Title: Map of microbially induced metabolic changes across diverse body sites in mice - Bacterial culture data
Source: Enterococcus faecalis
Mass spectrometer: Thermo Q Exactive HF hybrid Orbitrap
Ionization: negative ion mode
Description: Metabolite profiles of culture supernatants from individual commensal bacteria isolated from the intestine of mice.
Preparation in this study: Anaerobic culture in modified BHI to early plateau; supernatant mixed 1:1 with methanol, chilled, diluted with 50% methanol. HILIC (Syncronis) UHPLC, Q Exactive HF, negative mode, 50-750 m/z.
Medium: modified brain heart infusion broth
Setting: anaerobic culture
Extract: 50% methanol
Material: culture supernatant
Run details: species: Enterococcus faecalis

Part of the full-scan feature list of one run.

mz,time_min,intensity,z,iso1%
89.018,2.08,5.0e4,-,-
227.103,2.09,3.4e4,-,-
244.847,2.09,1.3e4,-,-
89.031,2.10,4.6e4,-,-
100.914,2.10,2.5e4,-,-
170.938,2.10,1.7e4,-,-
88.802,2.10,1.6e4,-,-
89.245,2.10,1.2e4,-,-
89.018,2.11,5.4e4,-,-
89.018,2.13,4.9e4,-,-
239.076,2.13,4.7e4,-,-
100.914,2.13,1.6e4,-,-
89.030,2.14,5.7e4,-,-
209.066,2.14,5.2e4,-,-
212.055,2.14,3.8e4,-,-
89.018,2.14,3.6e4,-,-
100.952,2.14,2.6e4,-,-
88.800,2.14,2.0e4,-,-
85.999,2.14,1.5e4,-,-
253.092,2.14,1.4e4,-,-
198.863,2.14,1.3e4,-,-
261.058,2.14,1.3e4,-,-
247.021,2.14,1.3e4,-,-
211.071,2.14,1.2e4,-,-
142.965,2.14,1.1e4,-,-
91.003,2.15,1.0e5,-,-
231.047,2.15,7.8e4,1,9
190.947,2.15,3.2e4,-,-
89.009,2.16,1.1e5,-,-
113.926,2.16,6.9e4,-,-
142.928,2.16,4.5e4,-,-
189.952,2.16,4.0e4,-,-
89.031,2.16,3.3e4,-,-
100.925,2.16,2.3e4,-,-
361.160,2.16,1.8e4,-,-
187.021,2.16,1.6e4,-,-
89.249,2.16,1.4e4,-,-
218.959,2.17,5.5e4,-,-
89.017,2.17,4.6e4,-,-
101.024,2.17,3.9e4,-,-
190.050,2.17,3.1e4,-,-
88.803,2.17,1.1e4,-,-
119.010,2.18,1.9e4,-,-
244.027,2.18,1.8e4,-,-
204.050,2.18,1.8e4,-,-
59.013,2.19,9.4e4,-,-
89.031,2.19,4.8e4,-,-
89.028,2.20,5.0e4,-,-
89.019,2.20,4.9e4,-,-
89.018,2.21,4.6e4,-,-
154.050,2.21,1.3e4,-,-
100.952,2.22,2.5e4,-,-
357.165,2.22,1.8e4,1,30
119.059,2.22,1.8e4,-,-
88.800,2.22,1.7e4,-,-
316.150,2.22,1.5e4,-,-
136.862,2.22,1.4e4,-,-
89.008,2.23,7.1e4,-,-
345.129,2.25,1.7e4,-,-
88.800,2.25,1.6e4,-,-
100.914,2.26,2.4e4,-,-
119.010,2.26,1.4e4,-,-
473.163,2.26,1.2e4,-,-
452.213,2.27,1.4e4,-,-
171.040,2.28,1.5e4,-,-
89.008,2.31,1.1e5,-,-
451.181,2.31,7.0e4,1,20
100.952,2.31,2.2e4,-,-
89.008,2.32,9.1e4,-,-
467.212,2.32,6.7e4,1,28
226.119,2.32,2.4e4,-,-
483.244,2.32,2.0e4,1,22
341.043,2.32,1.1e4,-,-
116.928,2.33,7.9e4,-,-
89.031,2.33,4.6e4,-,-
89.018,2.33,4.4e4,-,-
315.118,2.33,3.8e4,-,-
259.074,2.33,2.3e4,-,-
489.194,2.33,1.5e4,-,-
200.858,2.34,9.7e4,-,-
301.139,2.34,2.0e4,1,12
343.892,2.34,1.6e4,-,-
181.097,2.34,1.6e4,-,-
325.012,2.34,1.5e4,-,-
293.074,2.34,1.3e4,-,-
261.063,2.34,1.2e4,-,-
89.017,2.35,3.6e4,-,-
337.100,2.35,2.7e4,-,-
310.103,2.35,1.4e4,-,-
353.131,2.35,1.4e4,-,-
332.085,2.35,1.2e4,-,-
226.084,2.35,1.2e4,-,-
89.006,2.36,2.5e4,-,-
89.029,2.37,5.7e4,-,-
89.019,2.37,4.5e4,-,-
89.031,2.37,4.0e4,-,-
331.149,2.37,3.7e4,-,-
326.134,2.37,1.7e4,-,-
100.926,2.37,1.6e4,-,-
275.102,2.37,1.2e4,-,-
